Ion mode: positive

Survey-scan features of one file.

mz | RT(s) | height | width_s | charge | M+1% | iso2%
313.905 | 912 | 1.0e1 | 9 | - | - | -
571.455 | 912 | 1.0e1 | 6 | - | - | -
715.195 | 913 | 2.0e1 | 12 | - | - | -
484.384 | 913 | 1.5e1 | 16 | - | - | -
454.371 | 913 | 7.1e0 | 8 | - | - | -
523.858 | 913 | 7.1e0 | 11 | - | - | -
128.034 | 914 | 7.1e0 | 16 | - | - | -
181.932 | 914 | 6.1e0 | 8 | - | - | -
335.287 | 915 | 9.1e0 | 16 | - | - | -
100.454 | 915 | 5.1e0 | 8 | - | - | -
244.883 | 916 | 1.7e1 | 14 | - | - | -
100.111 | 916 | 4.1e0 | 9 | - | - | -
927.244 | 917 | 2.0e1 | 7 | 1 | 72 | -
283.260 | 917 | 1.6e1 | 7 | - | - | -
440.366 | 917 | 1.2e1 | 8 | - | - | -
135.974 | 917 | 1.1e1 | 10 | - | - | -
526.428 | 918 | 1.9e1 | 11 | - | - | -
223.067 | 918 | 1.2e1 | 10 | - | - | -
153.127 | 918 | 1.0e1 | 10 | - | - | -
119.959 | 918 | 9.0e0 | 8 | - | - | -
102.006 | 918 | 7.1e0 | 12 | - | - | -
482.402 | 919 | 1.9e1 | 35 | - | - | -
484.384 | 919 | 1.5e1 | 16 | - | - | -
103.960 | 919 | 1.3e1 | 11 | - | - | -
241.882 | 919 | 1.0e1 | 4 | - | - | -
541.452 | 919 | 6.1e0 | 6 | - | - | -
619.432 | 919 | 4.1e0 | 9 | - | - | -
112.970 | 920 | 9.1e0 | 7 | - | - | -
396.328 | 920 | 7.1e0 | 5 | - | - | -
187.922 | 920 | 7.1e0 | 9 | - | - | -
106.904 | 921 | 8.1e0 | 5 | - | - | -
814.179 | 921 | 4.1e0 | 10 | - | - | -
100.957 | 922 | 1.2e1 | 13 | - | - | -
108.515 | 922 | 1.0e1 | 11 | - | - | -
146.981 | 922 | 1.0e1 | 12 | - | - | -
112.085 | 922 | 8.1e0 | 14 | - | - | -
304.892 | 922 | 8.1e0 | 9 | - | - | -
929.263 | 922 | 6.1e0 | 5 | - | - | -
527.416 | 922 | 6.1e0 | 7 | - | - | -
584.479 | 922 | 6.1e0 | 5 | - | - | -
149.021 | 923 | 1.5e1 | 9 | - | - | -
615.485 | 923 | 1.0e1 | 8 | - | - | -
142.994 | 924 | 1.2e1 | 6 | - | - | -
498.407 | 924 | 7.1e0 | 8 | - | - | -
790.576 | 924 | 7.1e0 | 18 | - | - | -
468.386 | 924 | 6.8e0 | 5 | - | - | -
659.483 | 924 | 6.1e0 | 6 | - | - | -
628.512 | 925 | 8.1e0 | 7 | - | - | -
137.964 | 925 | 7.9e0 | 14 | - | - | -
188.969 | 925 | 4.1e0 | 9 | - | - | -
702.546 | 926 | 1.9e1 | 11 | - | - | -
483.828 | 926 | 1.0e1 | 17 | - | - | -
236.166 | 926 | 9.0e0 | 15 | - | - | -
174.985 | 926 | 4.1e0 | 6 | - | - | -
103.094 | 926 | 4.1e0 | 7 | - | - | -
172.987 | 927 | 1.2e1 | 19 | - | - | -
108.908 | 927 | 9.1e0 | 7 | - | - | -
102.506 | 927 | 8.1e0 | 10 | - | - | -
258.276 | 927 | 7.1e0 | 6 | - | - | -
102.956 | 928 | 6.1e0 | 12 | - | - | -
428.391 | 928 | 6.1e0 | 11 | - | - | -
313.909 | 928 | 6.1e0 | 5 | - | - | -
124.088 | 928 | 5.1e0 | 8 | - | - | -
135.971 | 930 | 1.3e1 | 6 | - | - | -
128.035 | 930 | 8.1e0 | 14 | - | - | -
141.955 | 931 | 1.6e1 | 18 | - | - | -
611.171 | 931 | 1.1e1 | 7 | - | - | -
228.196 | 932 | 1.4e1 | 11 | - | - | -
241.877 | 932 | 7.6e0 | 8 | - | - | -
554.190 | 934 | 7.1e0 | 9 | - | - | -
183.965 | 934 | 7.1e0 | 7 | - | - | -
542.409 | 935 | 5.1e0 | 17 | - | - | -
528.402 | 936 | 1.2e1 | 7 | - | - | -
703.534 | 937 | 1.0e1 | 6 | - | - | -
392.291 | 937 | 1.0e1 | 15 | - | - | -
103.087 | 937 | 7.1e0 | 8 | - | - | -
322.286 | 937 | 5.1e0 | 11 | - | - | -
676.437 | 938 | 7.1e0 | 9 | - | - | -
792.203 | 938 | 6.1e0 | 8 | - | - | -
156.992 | 938 | 6.1e0 | 8 | - | - | -
240.272 | 938 | 3.4e0 | 9 | - | - | -
611.180 | 939 | 1.6e1 | 14 | - | - | -
113.968 | 939 | 1.3e1 | 9 | - | - | -
340.355 | 939 | 1.0e1 | 9 | - | - | -
140.967 | 940 | 8.1e0 | 7 | - | - | -
179.064 | 940 | 7.1e0 | 8 | - | - | -
302.905 | 940 | 6.1e0 | 14 | - | - | -
439.381 | 940 | 5.1e0 | 8 | - | - | -
340.347 | 941 | 1.3e1 | 12 | - | - | -
429.405 | 941 | 1.2e1 | 11 | - | - | -
407.327 | 941 | 1.1e1 | 9 | - | - | -
284.910 | 941 | 1.1e1 | 12 | - | - | -
183.962 | 941 | 9.1e0 | 8 | - | - | -
527.435 | 942 | 1.4e1 | 7 | - | - | -
174.971 | 942 | 8.1e0 | 8 | - | - | -
927.266 | 943 | 1.6e1 | 10 | - | - | -
447.119 | 943 | 6.1e0 | 8 | - | - | -
482.827 | 945 | 1.8e1 | 18 | - | - | -
281.051 | 945 | 9.1e0 | 9 | - | - | -
279.161 | 945 | 9.1e0 | 5 | - | - | -
135.969 | 945 | 9.1e0 | 9 | - | - | -
672.528 | 945 | 5.1e0 | 10 | - | - | -
538.155 | 946 | 1.6e1 | 13 | - | - | -
424.361 | 946 | 1.3e1 | 7 | - | - | -
427.380 | 947 | 1.7e1 | 6 | - | - | -
612.180 | 947 | 1.2e1 | 18 | - | - | -
139.989 | 948 | 1.6e1 | 18 | - | - | -
113.968 | 948 | 9.1e0 | 6 | - | - | -
406.328 | 949 | 1.2e1 | 6 | - | - | -
438.371 | 949 | 1.0e1 | 7 | - | - | -
124.084 | 949 | 9.1e0 | 9 | - | - | -
108.516 | 949 | 4.1e0 | 16 | - | - | -
186.985 | 950 | 8.1e0 | 10 | - | - | -
291.253 | 950 | 7.1e0 | 16 | - | - | -
184.989 | 951 | 1.7e1 | 20 | - | - | -
716.187 | 951 | 9.1e0 | 10 | - | - | -
401.299 | 951 | 7.6e0 | 8 | - | - | -
140.992 | 952 | 2.0e1 | 7 | - | - | -
335.285 | 952 | 1.1e1 | 30 | - | - | -
101.964 | 952 | 9.9e0 | 18 | - | - | -
791.247 | 952 | 7.1e0 | 10 | - | - | -
138.980 | 953 | 1.9e1 | 11 | - | - | -
610.192 | 953 | 1.7e1 | 5 | - | - | -
144.984 | 953 | 1.4e1 | 28 | - | - | -
483.824 | 953 | 9.1e0 | 7 | - | - | -
702.531 | 954 | 1.8e1 | 6 | - | - | -
103.959 | 954 | 9.1e0 | 17 | - | - | -
282.274 | 955 | 2.1e1 | 10 | - | - | -
537.172 | 955 | 1.8e1 | 16 | - | - | -
149.025 | 955 | 1.2e1 | 32 | - | - | -
101.506 | 955 | 1.0e1 | 13 | - | - | -
424.352 | 956 | 9.1e0 | 9 | - | - | -
406.336 | 956 | 8.1e0 | 5 | - | - | -
313.235 | 958 | 7.1e0 | 6 | - | - | -
172.992 | 959 | 1.1e1 | 14 | - | - | -
112.086 | 959 | 9.1e0 | 22 | - | - | -
146.982 | 959 | 9.0e0 | 11 | - | - | -
447.342 | 959 | 5.1e0 | 10 | - | - | -
228.193 | 960 | 1.9e1 | 8 | - | - | -
112.016 | 960 | 1.3e1 | 8 | - | - | -
102.126 | 960 | 1.2e1 | 9 | - | - | -
103.087 | 960 | 1.1e1 | 22 | - | - | -
702.546 | 960 | 1.1e1 | 3 | - | - | -
236.164 | 960 | 9.1e0 | 8 | - | - | -
105.956 | 960 | 8.1e0 | 9 | - | - | -
108.908 | 961 | 1.2e1 | 10 | - | - | -
352.318 | 961 | 1.1e1 | 6 | - | - | -
142.100 | 961 | 1.0e1 | 13 | - | - | -
454.367 | 961 | 7.1e0 | 6 | - | - | -
270.278 | 961 | 7.1e0 | 6 | - | - | -
575.402 | 961 | 7.1e0 | 12 | - | - | -
419.318 | 961 | 6.1e0 | 5 | - | - | -
273.163 | 961 | 5.1e0 | 11 | - | - | -
100.076 | 961 | 5.1e0 | 9 | - | - | -
612.193 | 962 | 1.1e1 | 10 | - | - | -
542.411 | 962 | 4.1e0 | 9 | - | - | -
371.095 | 962 | 3.0e0 | 6 | - | - | -
147.936 | 964 | 1.9e1 | 6 | - | - | -
140.992 | 964 | 1.1e1 | 9 | - | - | -
106.907 | 964 | 1.1e1 | 23 | - | - | -
357.263 | 965 | 9.1e0 | 5 | - | - | -
207.160 | 965 | 6.2e0 | 7 | - | - | -
272.273 | 966 | 8.1e0 | 12 | - | - | -
111.020 | 967 | 1.3e1 | 9 | - | - | -
524.855 | 967 | 4.1e0 | 9 | - | - | -
117.067 | 967 | 4.1e0 | 8 | - | - | -
103.961 | 968 | 1.2e1 | 5 | - | - | -
408.938 | 968 | 9.1e0 | 7 | - | - | -
205.083 | 969 | 6.1e0 | 4 | - | - | -
242.284 | 969 | 5.1e0 | 6 | - | - | -
496.421 | 969 | 5.1e0 | 6 | - | - | -
791.223 | 969 | 2.0e0 | 10 | - | - | -
102.504 | 970 | 3.0e0 | 8 | - | - | -
133.976 | 971 | 4.1e0 | 10 | - | - | -
170.097 | 972 | 2.0e1 | 23 | - | - | -
271.273 | 972 | 1.8e1 | 8 | - | - | -
112.113 | 972 | 5.0e0 | 7 | - | - | -
313.233 | 973 | 6.6e0 | 10 | - | - | -
415.306 | 973 | 6.4e0 | 4 | - | - | -
443.335 | 973 | 6.1e0 | 9 | - | - | -
103.957 | 974 | 1.4e1 | 7 | - | - | -
112.083 | 974 | 6.1e0 | 6 | - | - | -
684.189 | 974 | 3.0e0 | 5 | - | - | -
485.386 | 975 | 3.0e0 | 9 | - | - | -
438.380 | 976 | 9.1e0 | 15 | - | - | -
224.073 | 976 | 2.0e0 | 7 | - | - | -
184.986 | 977 | 9.1e0 | 10 | - | - | -
612.182 | 977 | 9.1e0 | 3 | 1 | 56 | -
108.516 | 977 | 4.1e0 | 6 | - | - | -
142.990 | 977 | 4.1e0 | 16 | - | - | -
422.383 | 977 | 3.0e0 | 9 | - | - | -
684.189 | 977 | 3.0e0 | 5 | - | - | -
138.977 | 978 | 1.0e1 | 16 | - | - | -
401.283 | 978 | 5.1e0 | 10 | - | - | -
142.990 | 979 | 4.1e0 | 16 | - | - | -
245.881 | 980 | 1.4e1 | 7 | - | - | -
136.022 | 980 | 8.1e0 | 27 | - | - | -
151.098 | 980 | 4.1e0 | 8 | - | - | -
188.957 | 980 | 4.1e0 | 8 | - | - | -
130.160 | 980 | 4.1e0 | 9 | - | - | -
536.168 | 981 | 1.8e1 | 7 | - | - | -
142.097 | 981 | 1.6e1 | 16 | - | - | -
108.908 | 981 | 1.2e1 | 6 | - | - | -
394.349 | 981 | 5.1e0 | 5 | - | - | -
100.075 | 982 | 5.1e0 | 7 | - | - | -
182.961 | 984 | 7.1e0 | 14 | - | - | -
112.013 | 984 | 3.0e0 | 9 | - | - | -
684.223 | 984 | 3.0e0 | 7 | - | - | -
149.023 | 985 | 1.4e1 | 16 | - | - | -
145.955 | 985 | 8.1e0 | 12 | - | - | -
125.097 | 985 | 4.1e0 | 10 | - | - | -
124.086 | 986 | 8.9e0 | 9 | - | - | -
133.975 | 986 | 3.0e0 | 9 | - | - | -
139.989 | 987 | 6.1e0 | 12 | - | - | -
385.346 | 987 | 3.0e0 | 6 | - | - | -
108.076 | 987 | 3.0e0 | 7 | - | - | -
279.150 | 988 | 5.3e0 | 8 | - | - | -
440.353 | 989 | 7.1e0 | 5 | - | - | -
142.093 | 990 | 1.8e1 | 6 | - | - | -
117.958 | 990 | 5.1e0 | 4 | - | - | -
179.065 | 990 | 4.1e0 | 9 | - | - | -
115.969 | 991 | 1.7e1 | 9 | - | - | -
184.985 | 992 | 1.0e1 | 7 | - | - | -
140.999 | 992 | 8.1e0 | 5 | - | - | -
105.957 | 993 | 6.1e0 | 13 | - | - | -
120.059 | 994 | 3.0e0 | 6 | - | - | -
106.904 | 996 | 1.1e1 | 5 | - | - | -
101.500 | 997 | 3.0e0 | 5 | - | - | -
103.956 | 998 | 1.2e1 | 9 | - | - | -
103.084 | 998 | 5.1e0 | 10 | - | - | -
153.124 | 998 | 2.0e0 | 10 | - | - | -
142.100 | 999 | 1.1e1 | 11 | - | - | -
112.016 | 999 | 3.0e0 | 9 | - | - | -
228.190 | 1001 | 3.0e0 | 7 | - | - | -
428.355 | 1001 | 2.0e0 | 9 | - | - | -
120.055 | 1003 | 4.1e0 | 8 | - | - | -
144.984 | 1004 | 2.0e1 | 45 | - | - | -
114.095 | 1007 | 2.0e0 | 10 | - | - | -
614.183 | 1008 | 4.1e0 | 9 | - | - | -
106.905 | 1009 | 6.1e0 | 9 | - | - | -
100.507 | 1012 | 7.1e0 | 12 | - | - | -
105.956 | 1013 | 5.1e0 | 20 | - | - | -
171.153 | 1015 | 8.2e0 | 10 | - | - | -
282.229 | 1016 | 2.0e0 | 10 | - | - | -
580.186 | 1017 | 5.1e0 | 9 | - | - | -
105.956 | 1018 | 5.1e0 | 20 | - | - | -
136.019 | 1018 | 4.1e0 | 6 | - | - | -
108.907 | 1019 | 6.1e0 | 14 | - | - | -
526.439 | 1023 | 5.1e0 | 7 | - | - | -
100.109 | 1025 | 3.0e0 | 8 | - | - | -
103.958 | 1026 | 1.6e1 | 31 | - | - | -
112.086 | 1026 | 8.1e0 | 6 | - | - | -
122.092 | 1026 | 3.0e0 | 8 | - | - | -
610.183 | 1027 | 9.1e0 | 9 | - | - | -
143.961 | 1027 | 6.1e0 | 7 | - | - | -
124.088 | 1027 | 5.1e0 | 7 | - | - | -
309.202 | 1027 | 4.1e0 | 10 | - | - | -
271.284 | 1027 | 3.0e0 | 6 | - | - | -
146.981 | 1028 | 1.0e1 | 17 | - | - | -
236.960 | 1032 | 8.1e0 | 13 | - | - | -
103.132 | 1032 | 4.1e0 | 5 | - | - | -
103.095 | 1033 | 4.1e0 | 9 | - | - | -
171.145 | 1035 | 8.1e0 | 8 | - | - | -
228.198 | 1036 | 8.1e0 | 11 | - | - | -
234.960 | 1040 | 9.6e0 | 17 | - | - | -
100.509 | 1043 | 3.0e0 | 7 | - | - | -
228.196 | 1044 | 8.0e0 | 10 | - | - | -
171.150 | 1045 | 6.1e0 | 20 | - | - | -
136.016 | 1045 | 3.0e0 | 5 | - | - | -
105.954 | 1047 | 5.1e0 | 13 | - | - | -
147.932 | 1048 | 1.9e1 | 23 | - | - | -
685.207 | 1050 | 1.3e1 | 5 | - | - | -
106.907 | 1050 | 7.1e0 | 7 | - | - | -
108.905 | 1050 | 6.9e0 | 10 | - | - | -
171.150 | 1051 | 6.1e0 | 20 | - | - | -
686.198 | 1053 | 9.1e0 | 10 | - | - | -
188.962 | 1053 | 3.0e0 | 7 | - | - | -
146.978 | 1055 | 1.1e1 | 5 | - | - | -
144.983 | 1056 | 1.4e1 | 30 | - | - | -
108.082 | 1056 | 1.0e1 | 9 | - | - | -
113.069 | 1056 | 7.1e0 | 8 | - | - | -
115.086 | 1056 | 6.1e0 | 4 | - | - | -
217.101 | 1059 | 1.5e1 | 9 | - | - | -
445.317 | 1060 | 1.2e1 | 6 | - | - | -
111.096 | 1060 | 4.1e0 | 5 | - | - | -
401.292 | 1062 | 1.7e1 | 9 | - | - | -
338.336 | 1063 | 1.0e1 | 5 | - | - | -
326.870 | 1063 | 7.1e0 | 5 | - | - | -
362.920 | 1064 | 2.1e1 | 6 | - | - | -
838.836 | 1064 | 9.1e0 | 5 | - | - | -
170.097 | 1064 | 7.1e0 | 8 | - | - | -
236.964 | 1065 | 1.5e1 | 7 | - | - | -
106.953 | 1065 | 1.4e1 | 5 | - | - | -
536.160 | 1065 | 1.0e1 | 10 | - | - | -
149.991 | 1071 | 1.8e1 | 6 | - | - | -
211.432 | 1073 | 1.8e1 | 6 | - | - | -
110.021 | 1073 | 9.1e0 | 7 | - | - | -
127.457 | 1075 | 2.0e1 | 9 | - | - | -
398.763 | 1075 | 1.1e1 | 6 | - | - | -
491.698 | 1077 | 1.7e1 | 7 | - | - | -
176.975 | 1078 | 1.8e1 | 16 | - | - | -
201.009 | 1078 | 1.3e1 | 10 | - | - | -
459.721 | 1078 | 1.3e1 | 6 | - | - | -
505.711 | 1078 | 9.1e0 | 6 | - | - | -
637.605 | 1080 | 2.0e1 | 9 | - | - | -
497.690 | 1080 | 2.0e1 | 9 | - | - | -
420.765 | 1080 | 1.3e1 | 8 | - | - | -
254.852 | 1080 | 1.2e1 | 9 | - | - | -
712.552 | 1081 | 2.1e1 | 8 | - | - | -
185.921 | 1081 | 2.0e1 | 11 | - | - | -
476.696 | 1081 | 2.0e1 | 11 | - | - | -
475.686 | 1081 | 1.8e1 | 11 | - | - | -
783.463 | 1081 | 1.7e1 | 7 | - | - | -
659.585 | 1081 | 1.5e1 | 6 | - | - | -
485.699 | 1081 | 1.5e1 | 5 | - | - | -
297.875 | 1082 | 2.0e1 | 8 | - | - | -
415.801 | 1082 | 2.0e1 | 9 | - | - | -
294.867 | 1082 | 1.7e1 | 13 | - | - | -
744.523 | 1082 | 1.7e1 | 11 | - | - | -
293.876 | 1082 | 1.4e1 | 6 | - | - | -
440.768 | 1083 | 1.9e1 | 7 | - | - | -
722.527 | 1083 | 1.6e1 | 8 | - | - | -
665.572 | 1083 | 1.6e1 | 8 | - | - | -
738.525 | 1083 | 1.4e1 | 8 | - | - | -
521.675 | 1084 | 1.8e1 | 9 | - | - | -
223.986 | 1084 | 1.7e1 | 6 | - | - | -
697.551 | 1084 | 1.5e1 | 10 | - | - | -
841.435 | 1084 | 9.6e0 | 8 | - | - | -
149.951 | 1086 | 1.8e1 | 6 | - | - | -
779.488 | 1086 | 1.0e1 | 9 | - | - | -
515.663 | 1087 | 1.3e1 | 8 | - | - | -
163.947 | 1087 | 1.2e1 | 10 | - | - | -
766.485 | 1087 | 1.1e1 | 9 | - | - | -
402.743 | 1088 | 2.1e1 | 12 | - | - | -
549.637 | 1088 | 1.6e1 | 7 | - | - | -
708.560 | 1088 | 1.1e1 | 8 | - | - | -
185.982 | 1089 | 1.8e1 | 6 | - | - | -
545.635 | 1090 | 1.6e1 | 9 | - | - | -
541.641 | 1092 | 1.1e1 | 7 | - | - | -
436.760 | 1094 | 1.5e1 | 7 | - | - | -
287.817 | 1094 | 8.1e0 | 8 | - | - | -
137.963 | 1095 | 1.8e1 | 10 | - | - | -
329.844 | 1095 | 1.7e1 | 15 | - | - | -
185.987 | 1095 | 1.6e1 | 9 | - | - | -
438.765 | 1095 | 1.4e1 | 10 | - | - | -
161.972 | 1095 | 1.2e1 | 6 | - | - | -
204.970 | 1095 | 9.5e0 | 7 | - | - | -
187.960 | 1096 | 1.8e1 | 10 | - | - | -
401.742 | 1096 | 1.5e1 | 10 | - | - | -
554.651 | 1096 | 9.4e0 | 4 | - | - | -
305.892 | 1096 | 9.1e0 | 7 | - | - | -
255.852 | 1097 | 1.1e1 | 9 | - | - | -
525.671 | 1097 | 8.7e0 | 6 | - | - | -
533.805 | 1097 | 8.1e0 | 5 | - | - | -
125.964 | 1098 | 2.1e1 | 13 | - | - | -
299.875 | 1098 | 1.6e1 | 13 | - | - | -
330.843 | 1099 | 1.7e1 | 7 | - | - | -
669.579 | 1099 | 8.9e0 | 9 | - | - | -
236.938 | 1100 | 1.4e1 | 9 | - | - | -
185.982 | 1100 | 1.3e1 | 7 | - | - | -
155.966 | 1100 | 1.0e1 | 5 | - | - | -
338.823 | 1100 | 7.1e0 | 6 | - | - | -
187.965 | 1101 | 1.5e1 | 12 | - | - | -
410.783 | 1101 | 1.5e1 | 12 | - | - | -
144.963 | 1101 | 1.3e1 | 7 | - | - | -
149.954 | 1101 | 7.8e0 | 6 | - | - | -
450.764 | 1102 | 1.4e1 | 6 | - | - | -
110.978 | 1102 | 1.0e1 | 8 | - | - | -
427.734 | 1102 | 6.5e0 | 6 | - | - | -
158.006 | 1102 | 6.1e0 | 11 | - | - | -
518.681 | 1102 | 5.1e0 | 8 | - | - | -
258.882 | 1103 | 1.9e1 | 6 | - | - | -
380.844 | 1103 | 1.6e1 | 12 | - | - | -
385.838 | 1103 | 9.1e0 | 11 | - | - | -
297.869 | 1104 | 9.5e0 | 6 | - | - | -
765.510 | 1104 | 4.1e0 | 10 | - | - | -
133.977 | 1105 | 9.1e0 | 10 | - | - | -
648.597 | 1106 | 7.1e0 | 7 | - | - | -
118.944 | 1106 | 7.1e0 | 8 | - | - | -
599.614 | 1106 | 4.1e0 | 6 | - | - | -
108.961 | 1107 | 1.3e1 | 30 | - | - | -
297.080 | 1108 | 1.6e1 | 6 | - | - | -
163.942 | 1109 | 1.6e1 | 22 | - | - | -
146.954 | 1110 | 1.3e1 | 19 | - | - | -
147.949 | 1111 | 2.0e1 | 11 | - | - | -
156.968 | 1111 | 1.7e1 | 7 | - | - | -
185.989 | 1111 | 1.5e1 | 19 | - | - | -
155.966 | 1111 | 1.2e1 | 6 | - | - | -
378.838 | 1111 | 1.2e1 | 12 | - | - | -
178.988 | 1111 | 8.1e0 | 8 | - | - | -
101.507 | 1111 | 5.1e0 | 8 | - | - | -
626.653 | 1111 | 4.1e0 | 7 | - | - | -
569.704 | 1111 | 3.0e0 | 7 | - | - | -
144.967 | 1112 | 2.0e1 | 6 | - | - | -
126.970 | 1112 | 1.3e1 | 11 | - | - | -
485.715 | 1112 | 9.1e0 | 7 | - | - | -
332.847 | 1113 | 1.4e1 | 10 | - | - | -
383.840 | 1114 | 1.7e1 | 8 | - | - | -
442.777 | 1114 | 9.1e0 | 11 | - | - | -
403.747 | 1115 | 1.2e1 | 7 | - | - | -
